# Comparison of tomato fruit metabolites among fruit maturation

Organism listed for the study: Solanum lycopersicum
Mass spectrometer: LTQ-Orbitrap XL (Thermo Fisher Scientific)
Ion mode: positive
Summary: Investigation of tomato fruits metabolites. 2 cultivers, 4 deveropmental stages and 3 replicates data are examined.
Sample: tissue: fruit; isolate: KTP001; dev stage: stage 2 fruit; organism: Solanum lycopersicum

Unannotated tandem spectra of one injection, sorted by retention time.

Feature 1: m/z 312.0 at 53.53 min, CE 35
113.8 4
203.9 5
205.9 7
210.1 3
246.0 36
246.9 4
248.0 14
248.8 3
252.1 4
266.0 4
266.9 5
269.8 39
270.7 5
283.9 100
294.1 14
295.1 12
312.0 95

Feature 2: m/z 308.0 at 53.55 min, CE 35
201.8 15
207.9 4
209.1 4
243.9 55
245.0 8
265.9 44
279.9 98
290.0 8
307.9 100

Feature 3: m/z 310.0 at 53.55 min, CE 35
202.0 5
203.9 10
208.0 4
244.0 18
245.2 5
246.0 33
246.9 5
267.8 44
281.9 95
292.1 11
309.9 100

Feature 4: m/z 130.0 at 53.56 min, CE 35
83.8 26
102.0 1
109.7 2
112.0 1
121.4 2
129.9 100

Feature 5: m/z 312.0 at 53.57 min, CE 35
113.9 5
203.9 9
206.0 3
211.0 3
245.9 46
247.1 8
247.9 18
266.1 3
267.0 7
269.9 39
271.0 5
283.9 97
294.1 18
295.0 6
312.0 100

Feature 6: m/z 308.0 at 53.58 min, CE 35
174.8 3
201.9 12
207.9 4
208.9 5
243.9 55
245.0 8
265.8 38
279.9 95
280.9 3
290.1 7
307.9 100

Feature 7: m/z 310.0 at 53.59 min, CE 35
201.9 6
203.9 10
207.9 3
244.0 17
245.2 5
246.0 32
247.0 4
267.8 43
281.9 92
292.1 9
309.9 100

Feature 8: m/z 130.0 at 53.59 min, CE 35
83.8 25
101.9 1
109.8 1
111.9 1
121.5 1
129.8 100

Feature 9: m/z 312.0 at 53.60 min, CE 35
113.9 5
123.0 3
203.9 6
205.9 4
210.0 4
211.0 3
246.0 25
247.0 5
248.0 16
269.9 34
271.0 3
276.2 3
283.9 100
294.1 14
295.0 5
311.9 89

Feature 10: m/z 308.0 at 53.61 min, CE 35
202.0 14
208.1 6
209.1 4
244.0 53
245.0 8
265.9 40
280.0 90
290.1 6
307.9 100

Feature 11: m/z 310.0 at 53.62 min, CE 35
201.9 5
203.9 11
207.9 3
209.0 3
244.0 18
245.9 38
247.0 4
267.8 41
281.9 93
292.1 7
309.9 100

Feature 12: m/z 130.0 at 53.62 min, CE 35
83.8 25
109.8 2
121.4 2
129.9 100
